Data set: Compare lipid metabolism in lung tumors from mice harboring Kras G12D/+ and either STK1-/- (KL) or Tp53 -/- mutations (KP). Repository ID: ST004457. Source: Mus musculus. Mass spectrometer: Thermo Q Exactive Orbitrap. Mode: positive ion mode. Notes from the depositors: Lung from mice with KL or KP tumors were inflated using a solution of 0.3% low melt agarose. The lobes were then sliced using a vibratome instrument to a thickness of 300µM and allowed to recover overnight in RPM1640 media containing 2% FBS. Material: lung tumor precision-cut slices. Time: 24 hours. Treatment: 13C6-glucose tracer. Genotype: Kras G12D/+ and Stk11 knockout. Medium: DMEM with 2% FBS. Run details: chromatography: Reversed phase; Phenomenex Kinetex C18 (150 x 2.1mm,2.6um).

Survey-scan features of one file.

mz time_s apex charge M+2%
734.568 64 2.0e6 1 -
496.339 64 7.7e5 - -
732.553 64 7.2e5 1 -
369.351 64 8.2e5 1 4
353.087 89 1.2e6 1 -
348.070 89 8.8e5 1 5
345.087 90 8.2e5 1 -
316.776 97 1.8e6 - -
254.823 97 4.5e6 - -
430.696 97 4.3e6 - -
490.652 97 3.4e6 - -
268.104 97 1.7e6 1 -
312.782 97 1.6e6 - -
258.817 98 3.6e6 - -
273.120 98 3.0e6 - -
428.699 98 2.1e6 - -
370.740 98 2.1e6 - -
376.731 98 1.5e6 - -
494.646 98 9.0e5 - -
436.687 98 7.3e5 - -
432.693 98 4.2e6 - -
434.690 98 2.2e6 - -
486.658 98 1.2e6 - -
610.563 98 9.8e5 - -
552.604 98 8.6e5 - -
544.616 98 6.8e5 - -
256.821 99 6.1e6 - -
372.737 99 4.0e6 - -
488.655 99 2.9e6 - -
606.569 99 1.9e6 - -
666.524 99 1.0e6 - -
452.743 99 8.3e5 - -
260.815 99 7.6e5 - -
374.734 99 3.0e6 - -
314.779 99 2.8e6 - -
548.610 99 2.6e6 - -
492.649 99 2.2e6 - -
546.613 99 2.0e6 - -
608.566 99 1.6e6 - -
570.658 99 8.1e5 - -
550.607 100 1.8e6 - -
398.779 100 1.6e6 - -
536.744 100 1.4e6 - -
594.702 100 1.1e6 - -
512.699 100 1.1e6 - -
664.527 100 1.0e6 - -
514.696 100 9.8e5 - -
448.667 100 7.2e5 - -
506.626 100 7.1e5 - -
396.782 100 2.1e6 - -
478.785 100 2.1e6 - -
280.151 100 1.1e6 - -
360.871 101 1.7e6 - -
394.785 101 1.3e6 - -
604.572 101 1.3e6 - -
572.655 101 8.6e5 - -
616.749 101 8.1e5 - -
654.658 101 7.2e5 - -
420.826 101 3.3e6 1 47
278.868 101 2.1e6 - -
454.740 101 1.6e6 - -
456.737 101 1.4e6 - -
562.785 101 1.3e6 - -
538.741 101 1.2e6 - -
676.705 101 9.1e5 - -
446.670 101 7.1e5 - -
272.794 101 7.0e5 - -
500.832 102 2.1e6 - -
558.791 102 1.2e6 - -
338.823 102 1.2e6 - -
620.743 102 1.2e6 - -
480.782 102 1.2e6 - -
442.874 103 4.7e6 - -
640.794 103 1.3e6 - -
476.788 103 1.1e6 - -
596.699 103 1.1e6 - -
678.702 103 9.7e5 - -
336.826 103 8.3e5 - -
548.921 103 4.9e6 1 -
384.915 103 4.6e6 - -
444.871 103 4.5e6 - -
584.832 103 2.5e6 - -
618.746 103 1.6e6 - -
586.829 103 1.1e6 - -
736.661 103 7.5e5 - -
418.829 104 2.5e6 - -
560.788 104 1.9e6 - -
280.865 104 1.8e6 - -
746.841 104 1.4e6 - -
534.747 104 7.8e5 - -
642.791 104 1.9e6 1 62
664.838 104 1.7e6 - -
698.752 104 8.4e5 - -
526.874 105 3.1e6 1 34
502.829 105 2.7e6 - -
724.794 105 1.7e6 - -
700.749 105 1.4e6 - -
504.826 105 1.2e6 - -
610.874 105 9.9e5 - -
338.050 105 9.4e5 - -
